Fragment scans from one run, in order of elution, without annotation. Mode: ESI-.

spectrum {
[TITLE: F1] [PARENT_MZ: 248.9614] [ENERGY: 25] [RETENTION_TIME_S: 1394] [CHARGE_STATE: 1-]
mass/charge,Abund %
180.913,47
112.985,100
}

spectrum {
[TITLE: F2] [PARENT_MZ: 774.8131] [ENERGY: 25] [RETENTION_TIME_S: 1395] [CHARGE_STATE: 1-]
mass/charge,Abund %
434.874,100
304.916,85
214.236,12
214.038,37
203.184,11
202.999,11
174.955,21
133.890,10
113.948,11
112.985,25
102.956,11
}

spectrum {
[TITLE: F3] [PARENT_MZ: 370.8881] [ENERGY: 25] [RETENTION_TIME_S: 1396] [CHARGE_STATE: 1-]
mass/charge,Abund %
347.210,12
339.735,11
302.938,19
302.844,14
258.892,15
234.912,35
213.769,29
174.957,67
166.925,100
154.029,11
}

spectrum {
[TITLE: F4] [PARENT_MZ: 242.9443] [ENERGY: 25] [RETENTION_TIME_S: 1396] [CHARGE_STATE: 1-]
mass/charge,Abund %
174.956,100
146.961,26
}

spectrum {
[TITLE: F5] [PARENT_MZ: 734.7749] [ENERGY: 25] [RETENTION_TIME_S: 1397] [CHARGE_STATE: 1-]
mass/charge,Abund %
530.807,54
417.288,31
366.227,32
326.917,33
304.914,40
251.287,30
242.943,62
216.123,30
174.955,49
112.985,100
}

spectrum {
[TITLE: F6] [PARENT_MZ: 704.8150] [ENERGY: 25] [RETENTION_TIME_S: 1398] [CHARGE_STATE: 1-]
mass/charge,Abund %
553.851,31
392.934,32
304.917,50
278.913,35
174.956,36
131.018,32
112.985,100
}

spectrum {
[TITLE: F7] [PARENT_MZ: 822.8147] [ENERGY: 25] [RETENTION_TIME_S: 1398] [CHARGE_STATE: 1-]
mass/charge,Abund %
491.855,71
486.363,63
414.892,92
296.323,71
278.915,87
217.908,83
174.955,89
123.847,63
112.985,100
82.027,66
}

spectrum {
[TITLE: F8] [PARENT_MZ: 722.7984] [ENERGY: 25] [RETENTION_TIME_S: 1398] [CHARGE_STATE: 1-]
mass/charge,Abund %
518.851,20
450.865,28
434.877,29
382.876,30
304.916,100
214.133,28
214.111,43
174.957,45
112.985,56
108.077,18
102.956,17
}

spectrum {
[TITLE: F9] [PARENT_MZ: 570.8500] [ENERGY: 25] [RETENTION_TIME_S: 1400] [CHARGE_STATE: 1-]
mass/charge,Abund %
434.873,33
304.915,100
215.910,5
174.956,32
112.985,5
}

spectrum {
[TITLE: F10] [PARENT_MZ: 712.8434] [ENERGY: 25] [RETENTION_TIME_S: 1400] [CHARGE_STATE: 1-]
mass/charge,Abund %
604.222,7
508.813,6
440.833,13
372.906,20
304.915,100
301.952,7
213.815,7
213.794,17
201.862,6
174.956,19
112.985,12
}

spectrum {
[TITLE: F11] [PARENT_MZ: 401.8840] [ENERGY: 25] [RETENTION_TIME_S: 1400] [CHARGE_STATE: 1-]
mass/charge,Abund %
332.113,44
305.902,48
215.713,45
142.467,33
129.975,100
105.820,32
101.558,29
89.744,40
}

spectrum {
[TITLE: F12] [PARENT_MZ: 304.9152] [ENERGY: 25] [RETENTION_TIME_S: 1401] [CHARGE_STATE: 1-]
mass/charge,Abund %
174.956,100
146.961,17
}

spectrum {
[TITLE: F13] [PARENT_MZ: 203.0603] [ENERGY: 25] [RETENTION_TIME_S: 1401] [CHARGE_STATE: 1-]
mass/charge,Abund %
203.060,24
161.013,100
158.998,5
156.999,5
118.966,9
114.938,6
}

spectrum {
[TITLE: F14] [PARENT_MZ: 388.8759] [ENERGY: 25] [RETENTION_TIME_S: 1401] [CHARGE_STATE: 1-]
mass/charge,Abund %
320.887,13
301.949,10
276.897,10
252.912,12
213.909,23
201.802,6
174.956,100
146.961,9
88.989,6
}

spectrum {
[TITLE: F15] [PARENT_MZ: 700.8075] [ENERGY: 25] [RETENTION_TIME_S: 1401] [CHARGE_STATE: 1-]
mass/charge,Abund %
609.051,15
564.833,26
504.870,12
434.874,42
328.829,13
304.915,100
174.956,34
134.973,12
117.105,11
112.985,41
102.956,17
}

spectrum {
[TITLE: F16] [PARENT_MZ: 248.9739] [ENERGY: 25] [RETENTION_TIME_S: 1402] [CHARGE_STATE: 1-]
mass/charge,Abund %
248.974,100
180.913,43
112.985,92
}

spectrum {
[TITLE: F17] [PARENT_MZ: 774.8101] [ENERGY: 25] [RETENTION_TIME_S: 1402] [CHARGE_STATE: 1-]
mass/charge,Abund %
635.921,15
617.451,13
610.055,13
609.636,14
502.863,27
434.874,87
304.914,100
301.907,17
281.285,15
129.977,18
112.985,45
}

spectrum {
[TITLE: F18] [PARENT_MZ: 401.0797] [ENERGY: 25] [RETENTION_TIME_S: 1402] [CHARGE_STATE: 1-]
mass/charge,Abund %
357.091,90
331.112,92
313.100,35
264.939,35
264.874,20
248.904,55
213.965,38
180.972,20
174.956,43
171.925,18
161.190,17
112.985,100
80.957,17
}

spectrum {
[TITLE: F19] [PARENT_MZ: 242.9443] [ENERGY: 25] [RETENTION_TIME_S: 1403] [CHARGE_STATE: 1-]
mass/charge,Abund %
174.956,100
146.961,27
}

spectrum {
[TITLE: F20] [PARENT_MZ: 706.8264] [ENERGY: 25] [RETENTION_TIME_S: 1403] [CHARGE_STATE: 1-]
mass/charge,Abund %
570.792,9
434.874,89
396.740,8
315.371,7
304.915,100
301.904,14
174.956,33
112.985,17
}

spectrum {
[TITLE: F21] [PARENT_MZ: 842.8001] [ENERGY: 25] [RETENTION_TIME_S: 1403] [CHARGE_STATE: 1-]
mass/charge,Abund %
665.085,28
502.871,40
434.876,100
304.917,81
301.946,37
285.156,36
204.192,28
112.985,84
}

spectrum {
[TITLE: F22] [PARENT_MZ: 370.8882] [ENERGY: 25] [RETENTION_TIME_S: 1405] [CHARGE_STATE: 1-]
mass/charge,Abund %
360.305,11
332.766,13
302.840,19
234.915,29
174.956,52
166.924,100
152.989,10
97.129,10
85.019,12
}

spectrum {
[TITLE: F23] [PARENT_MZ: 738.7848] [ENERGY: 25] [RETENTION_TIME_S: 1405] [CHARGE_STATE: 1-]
mass/charge,Abund %
466.837,56
444.259,44
398.843,41
304.916,65
174.956,71
131.099,41
112.985,100
102.955,35
95.955,36
}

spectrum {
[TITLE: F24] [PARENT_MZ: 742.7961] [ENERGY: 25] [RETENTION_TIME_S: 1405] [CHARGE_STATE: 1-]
mass/charge,Abund %
538.835,100
437.920,28
408.873,43
338.898,23
304.913,30
174.956,30
112.985,86
}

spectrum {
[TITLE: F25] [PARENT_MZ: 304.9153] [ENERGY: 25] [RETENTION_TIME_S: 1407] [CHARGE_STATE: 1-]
mass/charge,Abund %
174.956,100
146.961,17
}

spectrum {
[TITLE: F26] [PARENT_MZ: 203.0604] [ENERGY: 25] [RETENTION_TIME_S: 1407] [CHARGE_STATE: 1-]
mass/charge,Abund %
203.061,24
161.013,100
158.998,5
156.999,5
118.966,11
114.938,6
}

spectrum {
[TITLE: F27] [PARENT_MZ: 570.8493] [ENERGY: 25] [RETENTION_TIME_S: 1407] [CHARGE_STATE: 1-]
mass/charge,Abund %
434.874,35
304.915,100
215.923,7
174.956,40
}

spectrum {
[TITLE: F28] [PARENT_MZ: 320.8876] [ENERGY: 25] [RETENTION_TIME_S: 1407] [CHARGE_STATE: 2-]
mass/charge,Abund %
264.899,5
174.956,100
146.960,11
146.938,7
}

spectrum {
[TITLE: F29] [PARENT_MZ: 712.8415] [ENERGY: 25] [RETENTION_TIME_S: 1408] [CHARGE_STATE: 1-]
mass/charge,Abund %
508.817,11
440.893,8
440.828,12
372.902,25
329.654,6
304.915,100
243.083,7
174.956,25
112.985,17
102.956,6
}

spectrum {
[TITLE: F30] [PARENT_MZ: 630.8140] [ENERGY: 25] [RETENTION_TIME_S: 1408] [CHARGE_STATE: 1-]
mass/charge,Abund %
411.321,63
393.330,63
296.883,73
278.917,100
128.984,58
112.985,58
81.993,58
}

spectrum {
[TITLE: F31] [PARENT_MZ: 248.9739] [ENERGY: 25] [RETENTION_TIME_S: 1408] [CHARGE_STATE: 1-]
mass/charge,Abund %
248.974,100
180.913,38
112.985,86
}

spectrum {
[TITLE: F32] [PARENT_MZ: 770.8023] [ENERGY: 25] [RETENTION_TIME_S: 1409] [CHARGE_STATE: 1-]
mass/charge,Abund %
304.914,52
283.314,42
176.797,41
174.958,53
150.996,40
112.985,100
}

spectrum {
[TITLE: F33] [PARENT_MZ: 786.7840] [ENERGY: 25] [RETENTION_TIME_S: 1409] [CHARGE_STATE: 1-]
mass/charge,Abund %
733.374,54
514.837,65
446.853,100
388.196,52
308.155,58
281.831,57
242.946,77
174.955,89
168.972,52
112.985,99
}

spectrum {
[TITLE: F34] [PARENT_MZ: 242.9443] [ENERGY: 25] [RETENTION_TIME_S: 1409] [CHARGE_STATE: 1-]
mass/charge,Abund %
174.956,100
146.961,26
}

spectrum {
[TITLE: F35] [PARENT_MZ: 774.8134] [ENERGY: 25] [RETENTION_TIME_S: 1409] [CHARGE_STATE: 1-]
mass/charge,Abund %
649.311,15
502.861,18
447.461,15
434.875,100
372.910,14
336.739,15
304.916,99
213.925,30
213.902,24
174.956,17
112.985,26
}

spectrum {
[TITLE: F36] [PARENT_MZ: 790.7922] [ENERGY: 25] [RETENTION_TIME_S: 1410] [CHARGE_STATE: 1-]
mass/charge,Abund %
495.823,37
450.865,53
445.661,40
434.876,47
382.876,53
304.915,70
174.957,46
135.096,37
112.985,100
102.956,38
}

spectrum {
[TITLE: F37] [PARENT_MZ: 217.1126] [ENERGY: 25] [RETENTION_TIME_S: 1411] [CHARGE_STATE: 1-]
mass/charge,Abund %
217.111,27
175.065,100
173.051,10
170.884,24
159.860,23
154.898,9
148.957,23
148.949,17
146.961,32
133.018,15
127.870,17
120.962,9
96.959,22
87.008,13
}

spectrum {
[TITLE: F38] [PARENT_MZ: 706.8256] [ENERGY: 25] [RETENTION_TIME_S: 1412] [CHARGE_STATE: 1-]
mass/charge,Abund %
536.543,10
502.863,9
434.874,94
305.233,9
304.915,100
211.898,8
174.956,26
112.985,23
}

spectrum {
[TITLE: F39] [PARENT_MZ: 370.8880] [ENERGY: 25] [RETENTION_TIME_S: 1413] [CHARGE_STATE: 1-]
mass/charge,Abund %
258.892,13
234.914,37
174.957,74
166.924,100
154.859,13
88.959,11
}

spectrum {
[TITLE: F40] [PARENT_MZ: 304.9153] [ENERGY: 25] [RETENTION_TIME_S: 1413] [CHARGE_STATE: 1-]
mass/charge,Abund %
174.956,100
146.961,17
}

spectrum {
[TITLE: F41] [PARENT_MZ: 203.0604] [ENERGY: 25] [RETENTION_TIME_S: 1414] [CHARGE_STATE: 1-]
mass/charge,Abund %
203.060,21
161.013,100
158.997,4
156.999,5
118.966,9
114.938,6
}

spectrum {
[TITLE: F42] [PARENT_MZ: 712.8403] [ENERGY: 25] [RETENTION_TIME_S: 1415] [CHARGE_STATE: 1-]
mass/charge,Abund %
440.890,12
440.826,15
372.902,22
304.915,100
174.956,14
157.014,6
112.985,22
}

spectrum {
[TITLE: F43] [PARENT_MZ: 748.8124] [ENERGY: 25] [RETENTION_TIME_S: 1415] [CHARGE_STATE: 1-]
mass/charge,Abund %
476.865,63
462.401,18
408.874,100
278.916,24
237.056,14
174.956,19
112.985,28
}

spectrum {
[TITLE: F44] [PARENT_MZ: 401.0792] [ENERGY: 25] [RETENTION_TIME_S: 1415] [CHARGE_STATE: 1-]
mass/charge,Abund %
357.089,74
335.778,18
331.110,73
313.101,40
264.939,35
264.875,31
248.904,55
180.973,28
174.955,28
112.985,100
}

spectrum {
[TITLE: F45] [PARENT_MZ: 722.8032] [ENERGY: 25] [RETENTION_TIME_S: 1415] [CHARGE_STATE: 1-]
mass/charge,Abund %
450.862,59
434.873,43
382.873,43
304.915,100
260.327,22
174.956,32
112.985,80
}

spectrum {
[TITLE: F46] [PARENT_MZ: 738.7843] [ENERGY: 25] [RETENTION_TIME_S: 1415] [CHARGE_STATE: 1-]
mass/charge,Abund %
313.007,31
174.956,33
173.920,30
170.104,27
151.983,28
112.985,100
}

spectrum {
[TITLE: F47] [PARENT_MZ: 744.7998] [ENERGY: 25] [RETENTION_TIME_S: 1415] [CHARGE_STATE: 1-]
mass/charge,Abund %
633.739,35
618.664,39
472.854,51
404.860,44
216.242,52
127.969,30
112.985,100
102.956,35
}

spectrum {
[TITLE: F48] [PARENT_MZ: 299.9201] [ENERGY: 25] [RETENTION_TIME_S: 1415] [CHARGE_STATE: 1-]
mass/charge,Abund %
231.932,58
187.941,100
183.914,38
181.894,29
90.919,26
83.871,25
}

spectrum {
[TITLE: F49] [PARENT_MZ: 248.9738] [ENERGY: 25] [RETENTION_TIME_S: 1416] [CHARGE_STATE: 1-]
mass/charge,Abund %
248.974,99
180.913,39
112.985,100
}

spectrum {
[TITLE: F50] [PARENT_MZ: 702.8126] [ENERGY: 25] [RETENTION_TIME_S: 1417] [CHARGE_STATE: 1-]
mass/charge,Abund %
424.480,25
383.284,27
304.915,100
294.886,53
278.914,39
174.957,45
112.985,89
}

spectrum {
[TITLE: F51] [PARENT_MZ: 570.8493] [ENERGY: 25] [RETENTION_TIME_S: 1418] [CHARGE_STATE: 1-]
mass/charge,Abund %
434.875,30
304.915,100
213.939,11
174.956,36
}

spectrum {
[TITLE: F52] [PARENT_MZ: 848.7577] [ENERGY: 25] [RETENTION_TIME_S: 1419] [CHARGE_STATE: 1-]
mass/charge,Abund %
576.805,37
304.916,100
147.564,32
112.985,54
}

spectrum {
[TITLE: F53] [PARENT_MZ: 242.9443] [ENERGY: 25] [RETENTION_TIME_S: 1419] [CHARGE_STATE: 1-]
mass/charge,Abund %
174.956,100
146.961,26
}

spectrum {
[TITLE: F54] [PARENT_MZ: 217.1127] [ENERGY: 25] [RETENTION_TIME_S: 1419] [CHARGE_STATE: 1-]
mass/charge,Abund %
217.113,21
204.128,7
175.065,100
170.883,13
159.860,17
158.975,6
154.897,7
148.957,25
148.948,15
146.961,29
133.018,13
127.870,16
96.959,27
87.008,6
}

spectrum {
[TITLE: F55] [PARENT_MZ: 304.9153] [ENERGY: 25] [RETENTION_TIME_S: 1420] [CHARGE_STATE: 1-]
mass/charge,Abund %
174.956,100
146.961,17
}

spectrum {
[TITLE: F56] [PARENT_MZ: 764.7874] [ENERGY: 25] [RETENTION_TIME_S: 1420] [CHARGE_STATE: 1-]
mass/charge,Abund %
734.579,45
532.500,47
476.862,65
454.080,48
434.872,49
419.287,62
408.872,91
304.915,54
294.886,58
288.938,68
174.956,49
112.985,100
102.956,47
102.076,40
}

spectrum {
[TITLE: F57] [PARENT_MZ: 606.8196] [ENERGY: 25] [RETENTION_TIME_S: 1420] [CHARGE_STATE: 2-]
mass/charge,Abund %
599.940,29
538.830,74
408.874,100
305.251,25
304.915,25
278.948,27
278.915,79
215.094,58
169.247,25
112.985,39
}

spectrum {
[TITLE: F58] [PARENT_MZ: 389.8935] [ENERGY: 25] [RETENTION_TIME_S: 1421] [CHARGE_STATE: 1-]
mass/charge,Abund %
385.983,16
326.794,18
321.903,34
191.946,100
174.956,20
138.145,15
131.056,15
}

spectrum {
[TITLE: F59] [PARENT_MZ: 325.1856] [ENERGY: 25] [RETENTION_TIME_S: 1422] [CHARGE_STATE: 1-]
mass/charge,Abund %
325.185,100
279.859,7
189.008,43
188.950,6
174.957,25
174.226,5
147.985,5
146.961,15
145.942,6
144.903,5
126.905,12
111.885,6
108.923,9
}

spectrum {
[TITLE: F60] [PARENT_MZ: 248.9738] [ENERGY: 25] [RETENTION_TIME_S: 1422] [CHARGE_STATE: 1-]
mass/charge,Abund %
248.974,100
180.924,10
180.913,35
112.985,99
}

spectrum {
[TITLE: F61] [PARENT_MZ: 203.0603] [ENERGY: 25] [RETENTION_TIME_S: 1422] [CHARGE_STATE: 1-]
mass/charge,Abund %
203.060,23
161.013,100
158.997,5
156.999,4
118.966,8
114.938,5
}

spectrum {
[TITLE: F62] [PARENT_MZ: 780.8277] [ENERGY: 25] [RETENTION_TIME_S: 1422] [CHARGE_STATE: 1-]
mass/charge,Abund %
508.821,16
440.891,14
396.879,11
395.238,10
372.903,24
304.915,100
174.957,14
112.985,32
}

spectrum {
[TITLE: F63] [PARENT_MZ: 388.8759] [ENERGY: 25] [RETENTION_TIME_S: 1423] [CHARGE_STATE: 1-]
mass/charge,Abund %
320.889,10
252.911,14
243.911,8
217.920,10
187.857,7
177.186,7
174.956,100
}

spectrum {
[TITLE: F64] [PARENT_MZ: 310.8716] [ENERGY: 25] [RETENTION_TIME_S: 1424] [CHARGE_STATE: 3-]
mass/charge,Abund %
310.874,5
282.879,5
242.944,10
174.956,100
146.961,4
}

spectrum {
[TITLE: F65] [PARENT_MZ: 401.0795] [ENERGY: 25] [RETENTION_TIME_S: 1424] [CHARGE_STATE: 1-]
mass/charge,Abund %
357.089,52
331.112,95
313.100,47
301.948,21
264.938,29
264.876,28
248.904,27
214.784,28
174.956,35
124.139,13
112.985,100
87.030,13
}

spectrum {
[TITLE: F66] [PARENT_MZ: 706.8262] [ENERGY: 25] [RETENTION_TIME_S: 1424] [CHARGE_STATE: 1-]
mass/charge,Abund %
434.873,75
304.915,100
174.955,22
112.985,19
102.956,10
}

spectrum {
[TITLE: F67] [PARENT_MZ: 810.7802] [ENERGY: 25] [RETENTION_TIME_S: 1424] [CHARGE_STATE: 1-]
mass/charge,Abund %
701.933,30
538.831,100
419.864,33
373.118,29
301.945,42
293.008,32
213.863,92
200.954,39
112.985,100
}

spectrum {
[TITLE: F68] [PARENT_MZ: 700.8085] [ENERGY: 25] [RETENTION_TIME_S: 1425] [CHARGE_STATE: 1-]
mass/charge,Abund %
588.332,23
434.874,40
304.914,100
301.903,29
298.073,20
277.142,21
261.831,25
213.760,33
197.182,24
174.956,46
112.985,59
102.956,27
}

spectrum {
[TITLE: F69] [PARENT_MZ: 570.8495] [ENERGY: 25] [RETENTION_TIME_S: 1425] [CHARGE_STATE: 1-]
mass/charge,Abund %
434.875,34
366.896,5
304.915,100
214.791,5
174.956,28
112.985,5
}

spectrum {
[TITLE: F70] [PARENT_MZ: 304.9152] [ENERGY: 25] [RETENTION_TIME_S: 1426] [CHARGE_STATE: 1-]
mass/charge,Abund %
174.956,100
146.961,17
}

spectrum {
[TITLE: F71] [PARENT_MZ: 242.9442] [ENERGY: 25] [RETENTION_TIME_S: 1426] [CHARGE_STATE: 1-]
mass/charge,Abund %
174.956,100
146.961,26
}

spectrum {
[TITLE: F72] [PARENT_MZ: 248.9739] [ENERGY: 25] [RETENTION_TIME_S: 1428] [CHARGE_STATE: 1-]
mass/charge,Abund %
248.974,90
180.924,10
180.913,34
112.985,100
}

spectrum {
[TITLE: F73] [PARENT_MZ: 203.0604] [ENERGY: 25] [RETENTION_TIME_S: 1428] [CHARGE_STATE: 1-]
mass/charge,Abund %
203.060,22
161.013,100
158.997,4
118.965,8
114.938,8
}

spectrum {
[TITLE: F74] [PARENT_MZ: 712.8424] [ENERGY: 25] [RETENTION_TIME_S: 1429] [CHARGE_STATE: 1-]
mass/charge,Abund %
685.127,6
526.796,5
508.818,10
440.831,6
409.754,6
372.903,21
304.915,100
233.096,6
213.768,23
174.956,18
136.851,5
112.985,15
102.956,8
76.896,5
}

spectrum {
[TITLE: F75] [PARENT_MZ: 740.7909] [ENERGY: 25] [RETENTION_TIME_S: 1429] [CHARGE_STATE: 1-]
mass/charge,Abund %
536.828,48
468.845,57
400.850,47
174.956,56
128.911,37
112.985,100
95.051,36
}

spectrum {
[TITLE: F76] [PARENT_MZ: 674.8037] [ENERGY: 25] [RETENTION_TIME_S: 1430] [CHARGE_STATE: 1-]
mass/charge,Abund %
588.154,36
538.832,72
304.917,34
278.916,66
214.050,64
214.029,61
174.955,55
166.088,34
156.200,31
112.985,100
}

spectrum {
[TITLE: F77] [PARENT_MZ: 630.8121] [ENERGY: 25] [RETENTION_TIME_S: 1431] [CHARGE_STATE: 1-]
mass/charge,Abund %
549.998,63
376.428,61
358.875,74
340.018,63
278.915,100
216.076,93
81.985,60
}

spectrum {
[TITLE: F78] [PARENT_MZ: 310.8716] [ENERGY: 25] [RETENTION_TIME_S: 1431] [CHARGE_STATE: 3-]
mass/charge,Abund %
310.875,4
282.879,5
242.944,9
174.956,100
146.961,5
}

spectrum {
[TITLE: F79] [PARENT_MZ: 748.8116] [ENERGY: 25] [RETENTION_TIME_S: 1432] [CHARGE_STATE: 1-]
mass/charge,Abund %
675.288,18
544.857,20
476.864,61
408.873,100
304.916,19
278.915,24
141.183,19
133.091,20
112.985,38
}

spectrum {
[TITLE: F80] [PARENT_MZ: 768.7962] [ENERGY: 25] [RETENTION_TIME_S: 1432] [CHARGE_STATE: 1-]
mass/charge,Abund %
564.833,64
434.872,64
304.915,100
174.956,51
129.976,29
112.985,71
102.957,29
91.112,27
}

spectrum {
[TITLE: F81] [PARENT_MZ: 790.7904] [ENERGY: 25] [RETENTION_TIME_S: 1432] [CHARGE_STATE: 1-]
mass/charge,Abund %
650.990,43
621.054,46
450.868,75
434.871,47
419.657,46
399.376,42
306.239,39
304.916,100
174.956,66
112.985,83
96.884,35
}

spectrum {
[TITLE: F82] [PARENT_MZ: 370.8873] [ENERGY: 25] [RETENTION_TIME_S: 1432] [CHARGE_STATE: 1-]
mass/charge,Abund %
327.083,15
302.844,12
278.699,12
234.914,30
174.956,53
166.924,100
145.183,11
126.905,12
}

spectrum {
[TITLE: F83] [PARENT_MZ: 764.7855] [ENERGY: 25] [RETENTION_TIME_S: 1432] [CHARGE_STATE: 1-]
mass/charge,Abund %
631.652,35
518.423,39
304.916,48
288.939,40
174.957,30
116.949,30
112.985,100
110.048,29
102.956,41
}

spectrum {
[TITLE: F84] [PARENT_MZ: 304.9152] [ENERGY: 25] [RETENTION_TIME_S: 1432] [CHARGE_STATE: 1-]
mass/charge,Abund %
174.956,100
146.961,17
}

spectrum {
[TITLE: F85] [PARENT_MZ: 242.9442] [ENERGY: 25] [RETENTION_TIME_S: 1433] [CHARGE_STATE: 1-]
mass/charge,Abund %
174.956,100
146.961,26
}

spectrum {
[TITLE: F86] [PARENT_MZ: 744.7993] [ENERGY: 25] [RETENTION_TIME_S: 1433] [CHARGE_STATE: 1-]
mass/charge,Abund %
540.841,44
472.853,71
468.179,33
437.038,36
404.862,60
280.314,36
214.974,73
203.926,33
174.955,44
170.100,41
112.985,100
}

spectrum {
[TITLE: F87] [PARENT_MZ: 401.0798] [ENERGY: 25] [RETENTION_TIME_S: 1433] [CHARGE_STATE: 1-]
mass/charge,Abund %
357.090,70
331.109,100
313.100,56
307.031,17
283.730,15
264.938,34
264.875,30
248.902,41
180.974,15
174.957,22
144.076,14
112.985,93
109.033,14
105.870,14
}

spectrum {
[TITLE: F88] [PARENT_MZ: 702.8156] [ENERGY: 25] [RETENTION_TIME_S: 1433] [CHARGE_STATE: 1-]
mass/charge,Abund %
372.903,31
304.916,94
294.888,85
278.916,77
214.981,82
189.015,30
178.870,29
174.956,45
112.985,100
102.956,38
}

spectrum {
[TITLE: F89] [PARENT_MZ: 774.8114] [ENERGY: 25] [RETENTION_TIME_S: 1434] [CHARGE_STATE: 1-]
mass/charge,Abund %
603.849,17
502.865,21
434.875,100
304.915,81
288.730,16
215.113,26
215.092,31
174.956,24
131.891,14
112.985,50
}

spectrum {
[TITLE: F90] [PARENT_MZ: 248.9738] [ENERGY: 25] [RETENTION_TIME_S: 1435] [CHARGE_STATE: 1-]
mass/charge,Abund %
248.974,100
180.923,10
180.913,35
112.985,99
}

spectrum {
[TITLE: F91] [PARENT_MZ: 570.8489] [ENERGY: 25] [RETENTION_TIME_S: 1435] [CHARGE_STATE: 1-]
mass/charge,Abund %
434.874,41
304.915,100
288.938,4
213.969,9
174.956,28
}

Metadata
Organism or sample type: Homo sapiens
Mass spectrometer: ABI Sciex 6600 TripleTOF
Strain: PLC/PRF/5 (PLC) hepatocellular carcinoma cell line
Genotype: circLARP2 knockout
Material: Cultured cells
Sample: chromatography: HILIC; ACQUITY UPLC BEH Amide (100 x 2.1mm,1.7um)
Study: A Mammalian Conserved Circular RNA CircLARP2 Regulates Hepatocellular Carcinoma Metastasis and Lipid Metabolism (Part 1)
